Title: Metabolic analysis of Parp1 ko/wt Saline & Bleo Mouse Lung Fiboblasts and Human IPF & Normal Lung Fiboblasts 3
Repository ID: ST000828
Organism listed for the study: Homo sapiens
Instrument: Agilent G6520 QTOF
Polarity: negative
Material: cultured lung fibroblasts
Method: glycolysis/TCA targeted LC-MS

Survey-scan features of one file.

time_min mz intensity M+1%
17.69 193.052 8.3e2 -
17.69 617.912 7.7e2 -
17.70 256.235 1.6e3 -
17.70 579.963 1.4e3 -
17.70 563.986 1.1e3 -
17.72 578.916 8.3e2 -
17.74 272.863 1.5e3 -
17.74 410.815 7.6e2 -
17.75 984.003 1.1e3 -
17.77 176.980 2.1e3 -
17.77 214.936 1.2e3 -
17.77 212.904 8.9e2 -
17.77 428.791 8.6e2 -
17.77 135.034 8.3e2 -
17.80 305.039 1.0e3 -
17.82 290.859 1.4e3 -
17.82 146.043 1.1e3 -
17.82 318.872 7.7e2 -
17.84 967.995 1.0e3 -
17.84 256.890 7.5e2 -
17.85 176.976 2.2e3 -
17.87 292.858 1.1e3 -
17.87 412.818 1.0e3 -
17.87 171.139 7.8e2 -
17.89 336.885 2.5e3 -
17.89 156.929 2.1e3 -
17.89 136.923 1.0e3 -
17.89 722.695 9.7e2 -
17.89 310.875 8.3e2 -
17.89 227.200 7.7e2 -
17.90 175.946 1.4e3 -
17.90 281.247 1.2e3 -
17.90 135.030 1.1e3 -
17.90 252.917 9.2e2 -
17.90 1005.968 9.2e2 -
17.90 394.952 7.5e2 -
17.92 472.816 2.3e3 -
17.92 318.877 8.6e2 -
17.92 510.773 8.2e2 -
17.94 196.929 1.5e3 -
17.94 246.988 8.6e2 -
17.94 668.747 7.7e2 -
17.95 434.861 1.5e3 -
17.97 350.828 1.5e3 -
17.97 115.000 1.1e3 -
17.97 572.761 1.0e3 -
17.97 294.903 9.9e2 -
17.97 118.956 9.7e2 -
17.97 348.826 8.1e2 -
17.97 220.897 7.5e2 -
17.99 334.860 1.8e3 -
17.99 299.005 8.8e2 -
18.00 354.853 1.2e3 -
18.00 241.215 9.4e2 -
18.00 610.724 8.1e2 -
18.00 276.885 7.9e2 -
18.02 290.864 1.2e3 -
18.02 508.759 9.5e2 -
18.02 592.771 9.0e2 -
18.02 468.800 8.5e2 -
18.02 253.216 7.9e2 -
18.04 570.793 1.6e3 -
18.04 706.722 1.6e3 -
18.04 700.711 1.5e3 -
18.04 476.071 9.9e2 -
18.04 252.921 9.1e2 -
18.05 608.746 1.8e3 -
18.05 684.737 1.6e3 -
18.05 412.877 1.5e3 -
18.05 372.827 1.1e3 -
18.05 390.807 1.0e3 -
18.05 626.712 9.3e2 -
18.05 562.724 8.4e2 -
18.07 624.722 2.0e3 -
18.07 606.066 1.8e3 -
18.07 605.997 1.5e3 -
18.07 134.925 1.4e3 -
18.07 492.783 1.0e3 -
18.09 488.791 3.4e3 -
18.09 234.905 2.7e3 -
18.09 236.901 2.4e3 -
18.09 548.810 2.3e3 -
18.09 722.699 1.9e3 -
18.09 157.120 1.2e3 -
18.09 760.655 1.1e3 -
18.09 305.042 1.0e3 -
18.09 338.990 8.9e2 -
18.10 168.990 3.6e3 -
18.10 170.901 3.6e3 -
18.10 254.911 1.8e3 -
18.10 332.870 1.5e3 -
18.10 706.729 1.5e3 -
18.10 412.814 1.0e3 -
18.10 326.987 7.7e2 -
18.10 310.812 7.6e2 -
18.10 121.029 7.5e2 -
18.12 350.826 1.8e3 -
18.12 312.868 1.3e3 -
18.12 374.838 9.2e2 -
18.12 708.695 8.8e2 -
